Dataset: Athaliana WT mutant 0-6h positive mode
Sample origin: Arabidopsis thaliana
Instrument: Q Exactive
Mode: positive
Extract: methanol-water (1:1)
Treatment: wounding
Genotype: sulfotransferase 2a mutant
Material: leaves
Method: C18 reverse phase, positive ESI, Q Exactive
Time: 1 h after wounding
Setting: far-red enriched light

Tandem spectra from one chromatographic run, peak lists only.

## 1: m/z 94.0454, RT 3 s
strong (>30%): 71.0297
medium (5-30%): 62.0244 80.0350
weak (<5%): 67.0297

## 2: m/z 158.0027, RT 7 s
strong (>30%): 78.9976 97.0080 125.0027
medium (5-30%): 54.9475 70.9424 88.9528 106.9922 111.9686 129.9789
weak (<5%): 60.9871 67.0548 74.0242 112.0760

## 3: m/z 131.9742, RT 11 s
strong (>30%): 61.0113 97.0080 99.0037 122.0195
medium (5-30%): 60.9871 68.0501 72.9377 78.9977 80.9932 90.9037
weak (<5%): 72.0451 105.0452

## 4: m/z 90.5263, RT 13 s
strong (>30%): 56.9655
medium (5-30%): 70.0132 79.0184

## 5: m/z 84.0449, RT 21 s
strong (>30%): 84.0449
medium (5-30%): 56.0501

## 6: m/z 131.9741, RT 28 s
strong (>30%): 61.0113 97.0080 99.0037 122.0194
medium (5-30%): 60.9871 68.0500 72.9377 78.9976 80.9932 90.9037
weak (<5%): 56.9654 72.0450 86.0969 90.9481 104.0089 105.0450

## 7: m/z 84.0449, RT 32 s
strong (>30%): 84.0449
medium (5-30%): 56.0501

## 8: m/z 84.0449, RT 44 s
strong (>30%): 84.0449
medium (5-30%): 56.0501

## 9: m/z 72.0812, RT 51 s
strong (>30%): 72.0813
medium (5-30%): 55.0549 57.0579
weak (<5%): 53.0392 55.0185

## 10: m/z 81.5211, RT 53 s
strong (>30%): 56.9654
medium (5-30%): 79.0547 80.0128

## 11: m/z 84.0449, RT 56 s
strong (>30%): 84.0449
medium (5-30%): 56.0501

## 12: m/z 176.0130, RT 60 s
strong (>30%): 78.9975 97.0080 106.9922 125.0026
medium (5-30%): 60.9871 158.0028 176.0133
weak (<5%): 81.0010 96.0812

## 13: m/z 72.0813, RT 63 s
strong (>30%): 72.0814
medium (5-30%): 55.0549 57.0580
weak (<5%): 53.0393 55.0185

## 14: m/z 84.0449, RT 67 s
strong (>30%): 84.0449
medium (5-30%): 56.0502

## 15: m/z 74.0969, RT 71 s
strong (>30%): 56.0501 74.0970
medium (5-30%): 57.0341 57.0705

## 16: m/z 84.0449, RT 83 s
strong (>30%): 84.0449
medium (5-30%): 56.0501

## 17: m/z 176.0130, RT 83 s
strong (>30%): 78.9975 97.0080 106.9922 125.0026
medium (5-30%): 158.0028 176.0133
weak (<5%): 60.9871 81.0010

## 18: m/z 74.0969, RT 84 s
strong (>30%): 56.0501 74.0970
medium (5-30%): 57.0342 57.0706

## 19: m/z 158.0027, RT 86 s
strong (>30%): 78.9976 97.0080 106.9923 125.0027
medium (5-30%): 54.9476 60.9871 70.9424 111.9686 129.9790
weak (<5%): 56.9655 67.0549 88.9528

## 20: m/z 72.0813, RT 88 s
strong (>30%): 55.0549 72.0814
medium (5-30%): 57.0580
weak (<5%): 53.0393 55.0185

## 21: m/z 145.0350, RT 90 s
strong (>30%): 97.0080 122.0194
medium (5-30%): 60.9871 62.9297 75.0266 78.9976 93.0370 99.0444 121.9663
weak (<5%): 71.0497 84.9602 99.0036

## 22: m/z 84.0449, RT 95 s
strong (>30%): 84.0449
medium (5-30%): 56.0501
weak (<5%): 57.0841 67.0297

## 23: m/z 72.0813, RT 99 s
strong (>30%): 55.0549 72.0814
medium (5-30%): 57.0580
weak (<5%): 55.0185

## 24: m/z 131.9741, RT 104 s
strong (>30%): 61.0113 97.0080 99.0037 122.0194
medium (5-30%): 60.9871 68.0501 72.9377 78.9976 80.9932 90.9037
weak (<5%): 56.9654 72.0450 93.0371 94.0366 104.0090

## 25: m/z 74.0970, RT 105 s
strong (>30%): 56.0502 74.0970
medium (5-30%): 57.0342 57.0705

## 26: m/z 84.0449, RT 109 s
strong (>30%): 84.0449
medium (5-30%): 56.0501
weak (<5%): 67.0297

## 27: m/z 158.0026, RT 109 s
strong (>30%): 78.9975 97.0080 106.9922 125.0026
medium (5-30%): 54.9475 60.9871 70.9424 88.9528 111.9686 129.9789
weak (<5%): 63.0027

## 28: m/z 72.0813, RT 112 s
strong (>30%): 55.0549 72.0813
medium (5-30%): 57.0579
weak (<5%): 53.0392 55.0185

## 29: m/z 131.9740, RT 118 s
strong (>30%): 61.0113 97.0080 99.0036 122.0194
medium (5-30%): 60.9871 68.0500 72.9377 78.9975 80.9932 90.9037
weak (<5%): 93.0372 105.0450

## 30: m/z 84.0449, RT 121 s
strong (>30%): 84.0449
medium (5-30%): 56.0501

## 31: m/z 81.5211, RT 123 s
strong (>30%): 56.9654
medium (5-30%): 72.9114 79.0548

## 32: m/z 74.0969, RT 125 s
strong (>30%): 56.0501 74.0970
medium (5-30%): 57.0341 57.0705

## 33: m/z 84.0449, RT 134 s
strong (>30%): 84.0449
medium (5-30%): 56.0501

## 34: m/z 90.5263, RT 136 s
strong (>30%): 56.9655
medium (5-30%): 70.0132 79.0184

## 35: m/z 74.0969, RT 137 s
strong (>30%): 56.0501 74.0970
medium (5-30%): 57.0341 57.0705

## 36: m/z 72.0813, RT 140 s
strong (>30%): 55.0549 72.0814
medium (5-30%): 57.0579
weak (<5%): 55.0185

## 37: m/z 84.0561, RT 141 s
strong (>30%): 84.0561
medium (5-30%): 56.0501

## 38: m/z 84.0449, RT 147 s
strong (>30%): 84.0449
medium (5-30%): 56.0501

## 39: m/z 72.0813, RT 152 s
strong (>30%): 55.0549 72.0814
medium (5-30%): 57.0579
weak (<5%): 55.0185

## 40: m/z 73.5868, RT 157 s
strong (>30%): 51.0580 72.0814
medium (5-30%): 55.0548 56.0501 58.0658 70.0657
weak (<5%): 68.0501

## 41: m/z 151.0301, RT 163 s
strong (>30%): 68.9827 69.9836 83.0151 87.9940 101.0255 111.0097 129.0199
medium (5-30%): 82.0143 83.0175 86.9932 100.0247 101.0279 105.0036 106.0044 110.0089 111.0122 119.0358 128.0194 147.0303
weak (<5%): 92.9500

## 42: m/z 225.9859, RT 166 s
strong (>30%): 84.9602 136.9964 164.9913 192.9861 220.9809
medium (5-30%): 56.9655 91.0546 100.9756 102.9706 116.0020 118.9860 143.9967 146.9807 155.0070 157.0345 158.0297 162.0072 174.9755 185.0297 185.0404 202.9701 203.0400

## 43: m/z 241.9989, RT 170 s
strong (>30%): 116.9885 162.9937 190.9886 200.9729 218.9834
medium (5-30%): 98.9781 126.9727 134.9988 144.9831 172.9780
weak (<5%): 84.9602

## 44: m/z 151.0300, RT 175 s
strong (>30%): 68.9827 69.9836 83.0151 87.9940 101.0255 111.0097 129.0199
medium (5-30%): 82.0143 83.0176 86.9932 100.0247 101.0279 105.0036 106.0043 110.0089 111.0122 128.0193
weak (<5%): 92.9500 119.0357 147.0298

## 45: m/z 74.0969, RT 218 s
strong (>30%): 56.0501 74.0970
medium (5-30%): 53.0406 54.9685 57.0342 57.2757 67.2441

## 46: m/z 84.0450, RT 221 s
strong (>30%): 84.0450
medium (5-30%): 56.0501
weak (<5%): 67.0548

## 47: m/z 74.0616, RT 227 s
strong (>30%): 56.9655 57.0454 57.0535 58.0294
weak (<5%): 55.1278 62.4127 63.7115

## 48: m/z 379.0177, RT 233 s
strong (>30%): 56.9654 98.9757 190.9863 208.9967
medium (5-30%): 70.9810 84.9602 100.9914 110.9756 116.9861 128.9861 144.9809 146.9964 162.9913 165.0069 172.9757 188.9704 193.0017 205.0020 214.9861 220.9966 232.9964 258.9757

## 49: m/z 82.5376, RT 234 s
strong (>30%): 71.0297
medium (5-30%): 62.0244
weak (<5%): 56.0501 80.0348

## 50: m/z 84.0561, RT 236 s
strong (>30%): 84.0561
medium (5-30%): 56.0502
weak (<5%): 67.0549

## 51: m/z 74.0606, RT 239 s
strong (>30%): 56.0501 74.0606
medium (5-30%): 57.0341
weak (<5%): 51.0574

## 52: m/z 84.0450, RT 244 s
strong (>30%): 84.0449
medium (5-30%): 56.0501

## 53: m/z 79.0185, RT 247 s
strong (>30%): 56.9654 67.5105
medium (5-30%): 58.5053 63.9984 76.5157 79.0185 79.0217

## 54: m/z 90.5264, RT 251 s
strong (>30%): 56.9655
medium (5-30%): 79.0184
weak (<5%): 70.0132

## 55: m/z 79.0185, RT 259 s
strong (>30%): 56.9655 67.5105
medium (5-30%): 58.5053 63.9984 79.0218
weak (<5%): 61.0114 76.5157 79.0183

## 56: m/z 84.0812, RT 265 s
strong (>30%): 56.0501 84.0812
weak (<5%): 67.0548

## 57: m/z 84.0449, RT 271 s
strong (>30%): 84.0450
medium (5-30%): 56.0502

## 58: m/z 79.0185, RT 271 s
strong (>30%): 56.9654
medium (5-30%): 58.5052 61.0112 63.9983 67.5105 79.0217

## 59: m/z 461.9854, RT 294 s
strong (>30%): 56.9655 98.9757 116.9861 134.9786 188.0052 237.9879 246.0102 264.0210
medium (5-30%): 88.9373 134.9965 152.9892 155.9790 173.9895 206.0157 216.7714 219.9773 219.9860 230.0159 261.9868 264.0565 279.9980 382.0383

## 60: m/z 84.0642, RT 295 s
strong (>30%): 56.0501
weak (<5%): 67.0548
